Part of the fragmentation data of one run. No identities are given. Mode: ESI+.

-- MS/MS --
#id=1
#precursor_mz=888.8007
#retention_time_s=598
peak	m/e	Int.
1	88.1129	17
2	575.5029	5
3	577.5175	4
4	849.6759	3
5	849.7043	6
6	856.7422	7
7	859.7499	10
8	885.7617	91
9	888.7915	100

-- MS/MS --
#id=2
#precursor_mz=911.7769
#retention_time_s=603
peak	m/e	Int.
1	59.0629	11
2	599.5014	6
3	600.5069	24
4	601.5093	23
5	881.7476	12
6	898.7809	59
7	911.7817	100

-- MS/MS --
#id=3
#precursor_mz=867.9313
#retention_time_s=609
peak	m/e	Int.
1	533.4578	6
2	535.4709	17
3	537.4874	4
4	547.4707	4
5	549.4901	4
6	559.4714	13
7	561.4862	18
8	573.4875	11
9	575.5010	16
10	577.5146	9
11	603.5322	5
12	832.5769	13
13	832.7353	100
14	851.7205	4

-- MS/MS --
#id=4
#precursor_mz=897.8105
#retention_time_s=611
peak	m/e	Int.
1	269.2269	6
2	287.2374	9
3	575.5021	69
4	576.5051	100
5	597.4873	7
6	598.4911	14
7	599.5032	14
8	600.5069	28
9	602.5217	8
10	623.5026	13
11	624.5070	29
12	625.5193	7
13	626.5223	16
14	880.7449	49

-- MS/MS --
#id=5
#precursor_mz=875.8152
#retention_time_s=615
peak	m/e	Int.
1	574.4906	17
2	575.4966	43
3	576.5037	78
4	577.5094	100
5	578.5123	76
6	599.5021	4
7	600.5063	22
8	601.5101	51
9	602.5157	58
10	603.5248	34
11	604.5278	30
12	840.7391	5
13	858.7518	57
14	872.9694	4

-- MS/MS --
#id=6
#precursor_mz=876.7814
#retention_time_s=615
peak	m/e	Int.
1	574.4910	3
2	575.4951	10
3	576.5027	18
4	577.5083	26
5	578.5123	25
6	579.5136	7
7	600.5048	4
8	601.5089	12
9	602.5137	15
10	603.5212	12
11	604.5259	9
12	858.7514	4
13	859.7534	7
14	876.7814	100

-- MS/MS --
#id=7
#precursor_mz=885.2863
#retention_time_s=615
peak	m/e	Int.
1	575.4981	8
2	576.5010	19
3	577.5069	27
4	578.5115	28
5	579.5112	13
6	580.8262	9
7	601.5074	11
8	602.5113	18
9	603.5186	16
10	604.5270	9
11	859.7548	15
12	876.7796	100
13	877.7264	10
14	885.2881	25

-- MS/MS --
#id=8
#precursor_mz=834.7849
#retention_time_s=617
peak	m/e	Int.
1	263.2369	3
2	535.4691	37
3	537.4860	87
4	547.4695	5
5	549.4868	25
6	561.4848	98
7	563.5016	46
8	575.5012	100
9	577.5139	7
10	589.5159	12
11	603.5357	3
12	817.7267	5

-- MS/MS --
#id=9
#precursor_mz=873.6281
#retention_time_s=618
peak	m/e	Int.
1	263.2365	5
2	573.4861	29
3	574.4890	48
4	575.4999	77
5	576.5026	100
6	577.5165	18
7	578.5198	29
8	599.5008	54
9	600.5034	83
10	601.5172	24
11	602.5190	46
12	838.7332	9
13	856.7421	75
14	870.9715	7

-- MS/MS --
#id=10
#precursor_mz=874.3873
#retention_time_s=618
peak	m/e	Int.
1	573.4858	9
2	574.4888	25
3	575.4990	54
4	576.5045	100
5	577.5085	67
6	578.5197	16
7	579.5227	11
8	599.5013	18
9	600.5050	60
10	601.5095	52
11	602.5204	22
12	603.5230	16
13	856.7442	11
14	857.7480	40

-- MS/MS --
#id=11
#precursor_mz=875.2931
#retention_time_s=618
peak	m/e	Int.
1	574.4884	19
2	575.4961	46
3	576.5041	81
4	577.5085	100
5	578.5139	44
6	579.5209	21
7	599.5005	10
8	600.5044	42
9	601.5087	65
10	602.5151	41
11	603.5231	22
12	604.5280	8
13	857.7450	25
14	858.7502	28

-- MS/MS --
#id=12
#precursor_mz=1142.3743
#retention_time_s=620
peak	m/e	Int.
1	239.0937	8
2	295.1024	6
3	369.1212	8
4	601.5152	3
5	649.5189	4
6	651.5316	14
7	653.5504	8
8	677.5447	6
9	699.5306	3
10	981.7865	6
11	998.8150	100
12	1142.3646	64

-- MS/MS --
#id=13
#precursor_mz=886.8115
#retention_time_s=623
peak	m/e	Int.
1	561.4860	4
2	563.5012	8
3	573.4843	4
4	575.5012	8
5	587.5019	77
6	589.5175	100
7	599.5013	29
8	601.5175	68
9	603.5321	9
10	613.5167	7
11	615.5327	6
12	860.7665	10
13	868.8439	5
14	869.7555	28

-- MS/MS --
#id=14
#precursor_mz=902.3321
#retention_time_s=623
peak	m/e	Int.
1	578.5199	33
2	579.5236	57
3	580.5272	52
4	587.5017	75
5	589.5164	100
6	597.8618	36
7	599.5015	27
8	601.5157	76
9	602.5151	20
10	603.5284	24
11	869.7559	22
12	885.7703	20
13	886.7815	98
14	902.3225	63

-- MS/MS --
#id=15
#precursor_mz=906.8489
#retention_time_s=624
peak	m/e	Int.
1	102.1286	10
2	578.5204	7
3	579.5230	14
4	580.5292	13
5	597.8623	10
6	602.5150	7
7	603.5182	5
8	627.5242	5
9	628.5248	5
10	885.7756	5
11	901.7924	21
12	902.3176	12
13	902.8002	100
14	906.8371	32

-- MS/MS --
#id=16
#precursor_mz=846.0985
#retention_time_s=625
peak	m/e	Int.
1	523.4692	36
2	549.4859	100
3	551.5012	30
4	577.5157	44
5	822.7492	98

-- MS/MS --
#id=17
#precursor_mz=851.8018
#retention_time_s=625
peak	m/e	Int.
1	549.4869	23
2	550.4901	30
3	551.4944	61
4	552.4990	47
5	553.5073	26
6	554.5109	18
7	576.5057	42
8	577.5090	100
9	578.5144	93
10	579.5238	38
11	580.5272	32
12	605.5411	9
13	606.5439	10
14	822.7537	24

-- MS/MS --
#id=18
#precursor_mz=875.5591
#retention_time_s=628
peak	m/e	Int.
1	263.2370	8
2	265.2526	5
3	313.2738	4
4	575.5002	95
5	576.5040	98
6	577.5152	80
7	578.5188	74
8	601.5161	87
9	602.5199	100
10	603.5353	25
11	604.5350	37
12	840.7513	7
13	858.7605	43
14	872.9827	8

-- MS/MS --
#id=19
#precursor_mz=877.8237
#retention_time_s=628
peak	m/e	Int.
1	575.5022	16
2	576.5063	53
3	577.5109	93
4	578.5167	100
5	579.5251	56
6	580.5280	41
7	601.5179	13
8	602.5217	45
9	603.5259	72
10	604.5300	67
11	605.5407	10
12	606.5432	9
13	860.7681	19
14	874.9800	3

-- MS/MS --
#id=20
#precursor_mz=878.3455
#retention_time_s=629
peak	m/e	Int.
1	575.5012	6
2	576.5063	35
3	577.5098	79
4	578.5147	100
5	579.5222	75
6	580.5276	52
7	581.5321	12
8	602.5211	30
9	603.5256	68
10	604.5281	73
11	605.5331	29
12	606.5438	9
13	860.7673	9
14	861.7726	9

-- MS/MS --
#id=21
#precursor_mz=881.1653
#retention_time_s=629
peak	m/e	Int.
1	575.5016	49
2	576.5061	26
3	577.5139	57
4	578.5143	44
5	579.5223	41
6	580.5243	29
7	597.4830	73
8	598.4874	43
9	599.4939	82
10	600.5058	42
11	601.5153	46
12	623.4964	100
13	624.5040	70
14	876.9145	48

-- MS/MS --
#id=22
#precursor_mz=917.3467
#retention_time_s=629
peak	m/e	Int.
1	611.8781	6
2	612.8841	77
3	613.8915	46
4	614.8945	4
5	917.3425	100

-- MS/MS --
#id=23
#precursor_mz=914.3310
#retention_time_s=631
peak	m/e	Int.
1	265.2520	4
2	575.5009	8
3	577.5161	15
4	599.5022	11
5	601.5170	100
6	603.5317	65
7	609.8658	18
8	610.8729	23
9	611.8785	16
10	612.8829	9
11	613.8917	3
12	627.5339	18
13	883.7697	7
14	914.3282	79

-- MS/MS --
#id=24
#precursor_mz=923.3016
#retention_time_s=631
peak	m/e	Int.
1	612.8833	8
2	613.8915	100
3	614.8966	11
4	918.3485	39
5	923.3076	36

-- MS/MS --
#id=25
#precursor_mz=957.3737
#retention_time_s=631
peak	m/e	Int.
1	613.8896	22
2	614.8901	3
3	918.3552	12
4	923.3052	100
5	923.7308	23
6	923.7877	14
7	957.3668	7

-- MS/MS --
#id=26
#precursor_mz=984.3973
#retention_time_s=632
peak	m/e	Int.
1	102.1288	61
2	923.3035	8
3	956.7762	20
4	957.7776	100
5	957.8551	10
6	984.4005	12

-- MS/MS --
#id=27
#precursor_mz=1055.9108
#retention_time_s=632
peak	m/e	Int.
1	184.0725	6
2	477.2606	4
3	533.3252	3
4	757.6135	10
5	785.6063	37
6	956.7761	4
7	957.7776	12
8	984.4149	10
9	984.8002	7
10	984.8916	100
11	1055.9230	62

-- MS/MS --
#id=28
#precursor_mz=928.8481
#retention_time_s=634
peak	m/e	Int.
1	577.5167	18
2	578.5217	45
3	579.5250	39
4	603.5296	19
5	604.5373	29
6	605.5406	30
7	627.5334	19
8	628.5377	62
9	629.5418	80
10	631.5560	20
11	654.5530	32
12	655.5564	43
13	905.7544	21
14	911.7963	100

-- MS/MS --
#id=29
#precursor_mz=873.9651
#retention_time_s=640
peak	m/e	Int.
1	184.0725	10
2	573.5057	9
3	574.4887	29
4	575.5047	100
5	576.5063	50
6	577.4948	8
7	577.5189	73
8	599.5038	10
9	600.5101	42
10	601.5115	75
11	602.5177	33
12	603.5311	18
13	786.6051	16
14	857.7429	9

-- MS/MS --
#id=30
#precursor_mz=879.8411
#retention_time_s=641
peak	m/e	Int.
1	577.5159	15
2	578.5221	54
3	579.5261	100
4	580.5294	74
5	603.5327	6
6	604.5378	27
7	605.5419	59
8	606.5449	50
9	862.7822	6

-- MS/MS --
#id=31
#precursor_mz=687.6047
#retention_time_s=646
peak	m/e	Int.
1	133.0984	3
2	215.1788	4
3	229.1964	3
4	243.2152	3
5	305.2421	4
6	369.3516	42
7	383.3664	25
8	385.3062	4
9	397.3139	5
10	647.5439	9
11	664.4520	10
12	664.6164	9
13	685.3857	3
14	687.6040	100

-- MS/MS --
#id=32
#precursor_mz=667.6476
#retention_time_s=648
peak	m/e	Int.
1	161.1323	3
2	369.3520	81
3	370.3556	100

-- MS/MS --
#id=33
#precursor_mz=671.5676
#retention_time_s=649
peak	m/e	Int.
1	147.1157	1
2	161.1322	1
3	175.1475	1
4	203.1792	1
5	243.2103	1
6	257.2248	1
7	259.2420	1
8	287.2742	1
9	303.2289	3
10	369.3523	12
11	370.3550	18
12	667.6225	1
13	669.4252	1
14	671.5739	100

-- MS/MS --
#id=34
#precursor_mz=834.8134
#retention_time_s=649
peak	m/e	Int.
1	369.3519	29
2	537.5250	100
3	561.5251	65
4	575.5032	22
5	692.6338	3
6	817.7681	9

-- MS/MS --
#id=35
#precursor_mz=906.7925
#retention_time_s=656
peak	m/e	Int.
1	576.5062	12
2	577.5128	18
3	578.5225	15
4	579.5331	100
5	603.5339	4
6	604.5367	17
7	605.5443	28
8	606.5529	35
9	607.5577	42
10	608.5700	11
11	609.5723	13
12	631.5646	6
13	632.5693	22
14	633.5722	31

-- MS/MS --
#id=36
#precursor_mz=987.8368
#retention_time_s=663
peak	m/e	Int.
1	621.5796	2
2	645.5812	2
3	918.8426	12
4	923.7997	57
5	987.8343	100

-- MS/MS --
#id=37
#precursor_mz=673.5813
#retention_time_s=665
peak	m/e	Int.
1	243.2130	1
2	305.2453	5
3	349.3141	1
4	363.3281	7
5	369.3517	34
6	370.3553	1
7	375.3229	2
8	642.6202	9
9	651.1459	1
10	651.6097	26
11	671.4293	1
12	673.5873	100

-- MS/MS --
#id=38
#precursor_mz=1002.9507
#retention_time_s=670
peak	m/e	Int.
1	88.1131	6
2	575.5011	7
3	601.5179	45
4	603.5333	24
5	629.5492	20
6	631.5646	30
7	633.5826	6
8	657.5835	7
9	659.5959	100
10	661.6113	67
11	685.6142	9
12	941.8470	9
13	958.8772	92
14	1002.9370	52

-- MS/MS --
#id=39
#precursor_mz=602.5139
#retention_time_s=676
peak	m/e	Int.
1	88.1137	13
2	161.1281	3
3	229.1952	5
4	397.3822	64
5	565.5569	100
6	602.5164	11

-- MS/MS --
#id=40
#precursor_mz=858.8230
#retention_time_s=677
peak	m/e	Int.
1	537.5237	10
2	551.5014	8
3	559.5443	40
4	561.5574	50
5	565.5544	90
6	593.5906	6
7	738.5758	5
8	786.6005	70
9	821.7961	8
10	838.6263	17
11	838.7778	33
12	838.8219	14
13	841.8038	10
14	858.8234	100

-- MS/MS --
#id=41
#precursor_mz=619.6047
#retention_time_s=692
peak	m/e	Int.
1	121.0286	3
2	149.0233	100
3	167.0332	9
4	279.1595	7
5	391.2851	21
6	619.6001	79

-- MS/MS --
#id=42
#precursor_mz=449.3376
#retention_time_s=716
peak	m/e	Int.
1	59.0623	100
2	149.0227	8
3	391.2817	16
4	397.9207	7
5	436.3424	35

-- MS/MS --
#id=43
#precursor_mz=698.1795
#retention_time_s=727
peak	m/e	Int.
1	521.1422	12
2	579.1487	3
3	594.1711	14
4	612.1709	4
5	626.1572	4
6	638.1558	4
7	656.1689	100
8	698.1799	38

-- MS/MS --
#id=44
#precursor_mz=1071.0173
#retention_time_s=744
peak	m/e	Int.
1	575.5025	14
2	603.5330	4
3	631.5619	1
4	685.6125	1
5	687.6271	1
6	769.7053	1
7	771.7205	8
8	773.7377	16
9	797.7374	14
10	799.7529	2
11	1053.9773	3
12	1071.0032	100

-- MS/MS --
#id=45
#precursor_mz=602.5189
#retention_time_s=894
peak	m/e	Int.
1	88.1129	36
2	212.1175	35
3	212.1390	3
4	413.2919	7
5	427.3030	7
6	441.3203	8
7	455.3386	2
8	469.3492	7
9	483.3726	7
10	585.4200	7
11	602.5152	100

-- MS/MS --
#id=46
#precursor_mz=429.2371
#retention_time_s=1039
peak	m/e	Int.
1	59.0649	2
2	88.1124	6
3	102.1266	4
4	163.1097	4
5	165.0904	26
6	175.1114	2
7	177.0909	3
8	191.1077	2
9	283.0076	3
10	327.1795	3
11	371.1636	4
12	383.3330	16
13	384.3421	4
14	429.2401	100

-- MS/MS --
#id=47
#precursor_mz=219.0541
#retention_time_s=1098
peak	m/e	Int.
1	54.9877	3
2	56.9671	12
3	71.9534	11
4	98.9761	100
5	116.9859	48
6	134.9961	36
7	153.0064	9
8	158.9964	7
9	159.0307	9
10	177.0074	22
11	177.0423	43
12	195.0179	57
13	195.0535	36
14	203.1451	4

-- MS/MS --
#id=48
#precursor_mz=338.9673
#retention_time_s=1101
peak	m/e	Int.
1	98.9764	8
2	177.0065	16
3	195.0171	40
4	198.9896	7
5	208.9632	7
6	237.0286	27
7	237.0642	8
8	250.9763	8
9	256.9637	7
10	274.9753	33
11	279.0764	8
12	292.9857	100
13	335.0335	14
14	338.9678	49

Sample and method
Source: Mus musculus
Study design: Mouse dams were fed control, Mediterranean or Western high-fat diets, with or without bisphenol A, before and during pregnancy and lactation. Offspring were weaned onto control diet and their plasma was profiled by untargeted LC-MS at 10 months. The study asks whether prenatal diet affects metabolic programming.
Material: plasma
Treatment: maternal control diet, no BPA
Time: 10 months
Data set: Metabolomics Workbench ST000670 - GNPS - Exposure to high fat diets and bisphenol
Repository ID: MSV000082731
